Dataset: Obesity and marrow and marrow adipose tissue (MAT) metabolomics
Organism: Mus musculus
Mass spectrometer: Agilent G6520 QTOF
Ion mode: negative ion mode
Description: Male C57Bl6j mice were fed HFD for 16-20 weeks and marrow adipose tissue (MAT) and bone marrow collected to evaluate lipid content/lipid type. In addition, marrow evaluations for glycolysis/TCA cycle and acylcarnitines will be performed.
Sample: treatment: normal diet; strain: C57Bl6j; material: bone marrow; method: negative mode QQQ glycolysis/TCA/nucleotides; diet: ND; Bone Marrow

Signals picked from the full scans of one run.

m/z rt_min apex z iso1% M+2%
524.281 2.56 8.5e4 1 29 24
462.302 2.56 3.2e4 1 31 -
397.229 2.56 2.5e4 1 22 9
441.255 2.56 9.2e3 1 27 -
367.228 2.56 5.8e3 1 30 -
309.176 2.57 1.4e5 1 17 -
436.286 2.57 1.0e5 1 24 -
478.297 2.57 9.9e4 1 26 -
353.204 2.57 6.9e4 1 19 8
537.252 2.57 9.6e3 1 44 15
500.281 2.59 1.4e5 1 29 12
279.163 2.59 1.3e4 1 19 -
460.286 2.59 6.7e3 1 40 -
339.202 2.61 4.6e5 1 21 7
452.281 2.61 9.9e4 1 23 5
476.281 2.61 6.4e4 1 25 -
438.300 2.61 1.6e4 1 25 -
498.266 2.61 6.4e3 - - -
265.150 2.62 3.0e5 1 14 6
279.041 2.62 9.3e4 1 12 33
243.064 2.62 6.2e4 1 12 -
367.359 2.62 2.5e4 1 25 -
583.273 2.62 9.0e3 1 36 -
325.187 2.64 8.7e5 1 20 6
390.270 2.64 1.7e4 1 26 9
509.219 2.64 7.7e3 - - -
303.205 2.64 6.5e3 1 19 -
353.342 2.64 5.4e3 1 25 -
365.344 2.66 6.3e4 1 26 -
569.257 2.66 2.0e4 1 38 11
388.255 2.67 1.4e4 1 23 -
311.171 2.69 7.6e5 1 18 6
363.328 2.69 2.9e4 1 27 -
555.241 2.70 2.3e4 1 31 11
386.245 2.70 6.2e3 - - -
361.311 2.70 5.2e3 - - -
337.313 2.72 3.3e4 1 25 -
362.239 2.72 1.4e4 - - -
275.170 2.72 6.0e3 1 18 -
909.552 2.72 5.2e3 1 52 -
885.553 2.74 9.2e4 1 51 24
311.296 2.74 7.7e4 1 19 -
359.297 2.74 2.4e4 1 28 -
297.155 2.75 1.8e5 1 19 7
357.282 2.75 2.6e4 - - -
335.298 2.75 2.5e4 1 26 -
883.537 2.75 2.2e4 1 48 -
541.226 2.75 8.4e3 1 32 -
355.267 2.77 3.1e4 1 27 -
869.557 2.77 5.8e3 1 48 55
333.280 2.79 2.4e4 1 23 -
857.522 2.79 2.0e4 1 44 -
861.552 2.79 1.5e4 1 43 20
323.171 2.79 8.7e3 - - -
309.282 2.80 2.2e5 1 21 -
331.266 2.80 1.7e5 1 22 -
299.261 2.82 2.1e4 1 22 -
327.236 2.84 8.6e5 1 24 -
329.250 2.84 3.6e5 1 23 -
363.213 2.84 2.9e4 1 25 -
859.536 2.84 1.6e4 1 47 -
365.218 2.84 1.4e4 1 25 -
309.158 2.84 6.2e3 - - -
367.237 2.84 5.2e3 - - -
835.536 2.84 5.1e3 1 47 17
283.266 2.85 3.6e6 1 21 2
307.266 2.85 2.3e5 1 21 -
295.265 2.85 3.5e4 1 24 -
358.247 2.85 1.5e4 - - -
168.991 2.85 1.0e4 - - -
833.522 2.85 8.9e3 1 52 -
305.250 2.89 2.1e5 1 21 -
303.235 2.90 1.1e6 1 22 -
377.239 2.90 6.2e3 1 27 -
281.251 2.92 5.8e6 1 21 -
269.250 2.92 1.2e5 1 19 -
339.211 2.92 1.7e4 1 25 -
293.249 2.92 5.3e3 1 30 -
301.219 2.95 9.7e4 1 24 -
271.230 2.95 7.4e4 1 19 -
297.245 2.95 2.6e4 1 26 -
559.306 2.95 8.5e3 1 35 -
372.312 2.95 8.1e3 - - -
279.235 2.97 3.7e6 1 21 -
557.290 2.97 1.7e4 1 29 -
511.305 2.97 1.1e4 - - -
255.235 2.99 7.1e6 1 19 2
267.235 2.99 7.5e4 1 19 -
555.276 2.99 5.2e4 1 32 -
248.974 2.99 2.1e4 1 4 -
277.219 3.00 1.8e5 1 20 -
509.291 3.00 5.9e4 1 25 -
531.276 3.00 1.6e4 1 35 -
351.223 3.02 1.5e4 - - -
349.273 3.02 6.1e3 - - -
533.291 3.02 5.1e3 1 33 -
507.276 3.04 3.3e4 1 29 -
379.207 3.04 1.9e4 1 25 -
381.218 3.04 1.4e4 1 26 -
483.277 3.04 1.4e4 1 28 -
275.203 3.04 8.7e3 1 23 -
253.219 3.05 2.0e6 1 18 -
343.230 3.05 2.0e5 1 24 -
241.219 3.05 1.1e5 1 16 -
347.261 3.05 2.6e4 1 25 -
385.204 3.05 1.5e4 1 20 -
383.233 3.05 6.5e3 1 30 -
345.245 3.07 8.5e4 1 24 -
251.203 3.07 3.1e4 1 19 -
278.058 3.07 9.9e3 - - -
341.215 3.07 8.8e3 - - -
249.186 3.09 8.4e3 - - -
227.203 3.10 4.2e5 1 15 2
319.230 3.10 3.2e5 1 21 -
321.245 3.10 7.0e4 1 20 -
355.207 3.10 2.2e4 1 24 -
323.260 3.10 1.7e4 1 23 -
239.203 3.10 1.1e4 1 17 -
258.065 3.10 5.9e3 - - -
242.080 3.12 1.9e4 - - -
357.213 3.12 1.3e4 - - -
243.201 3.12 7.0e3 - - -
225.188 3.14 6.3e4 1 17 -
317.214 3.14 5.0e4 1 22 -
256.062 3.15 1.4e4 1 10 -
213.187 3.15 1.1e4 - - -
223.172 3.17 8.8e3 1 15 -
130.088 3.19 3.4e5 1 7 -
335.225 3.19 1.3e4 1 25 -
295.230 3.20 2.8e5 1 19 -
157.038 3.20 7.9e3 1 10 -
199.172 3.22 4.6e4 1 13 -
331.208 3.22 2.0e4 1 19 -
293.213 3.25 3.6e4 1 22 -
197.156 3.27 5.4e3 1 19 -
264.060 3.29 3.3e4 - - -
215.036 3.29 9.5e3 - - -
479.156 3.30 6.7e3 1 26 -
293.205 3.32 3.2e4 - - -
359.225 3.32 3.0e4 1 26 -
375.220 3.32 6.7e3 1 33 -
170.077 3.32 5.1e3 - - -
311.225 3.33 1.6e4 1 23 -
361.240 3.37 8.3e3 1 25 -
722.239 3.38 9.4e3 - - -
125.019 3.40 1.7e5 1 8 -
834.533 3.43 4.5e4 1 50 -
686.262 3.43 3.5e4 - - -
458.176 3.43 3.3e4 - - -
171.140 3.43 9.2e3 1 12 -
98.008 3.45 1.9e4 - - -
457.173 3.48 1.4e5 - - -
832.518 3.48 1.4e4 1 52 -
599.324 3.50 9.9e4 1 29 7
810.534 3.50 6.2e4 1 48 -
687.265 3.50 1.3e4 1 58 -
398.099 3.50 1.0e4 - - -
127.015 3.50 8.3e3 - - -
808.516 3.52 1.6e4 1 46 -
116.073 3.57 7.3e4 - - -
806.502 3.57 2.5e4 1 45 -
157.124 3.58 1.4e4 1 11 -
786.534 3.60 9.0e4 1 46 -
788.547 3.60 3.9e4 1 40 12
782.503 3.62 1.7e4 1 47 -
784.516 3.62 1.0e4 1 43 -
619.293 3.63 4.0e4 1 34 -
221.084 3.63 3.3e4 1 15 2
597.308 3.63 1.4e4 1 37 -
620.295 3.63 1.4e4 - - -
337.240 3.63 8.6e3 1 24 -
760.517 3.70 1.9e4 1 44 16
758.503 3.70 1.4e4 1 50 -
571.293 3.70 1.3e4 1 29 9
595.293 3.70 7.5e3 1 37 -
391.215 3.72 8.5e3 - - -
585.344 3.73 7.6e3 1 38 14
351.220 3.75 1.9e4 1 22 -
333.209 3.75 1.1e4 1 22 -
621.306 3.75 7.6e3 - - -
459.172 3.77 1.6e4 - - -
387.197 3.77 1.1e4 1 25 52
164.073 3.78 2.4e5 - - -
228.083 3.78 7.1e4 1 13 6
169.009 3.78 3.9e4 - - -
147.046 3.80 1.2e4 - - -
214.067 3.80 1.1e4 - - -
143.109 3.80 5.8e3 1 15 -
165.076 3.83 2.3e4 1 10 -
451.094 3.83 1.1e4 - - -
724.237 3.83 5.2e3 - - -
266.057 3.87 1.4e4 - - -
204.986 3.88 8.8e3 - - -
148.045 3.92 4.2e4 - - -
203.084 3.98 3.0e4 1 16 3
182.014 4.01 1.7e4 1 11 7
587.095 4.05 6.8e3 - - -
483.120 4.08 1.5e5 1 19 5
482.124 4.08 3.7e4 - - -
179.057 4.15 1.1e4 - - -
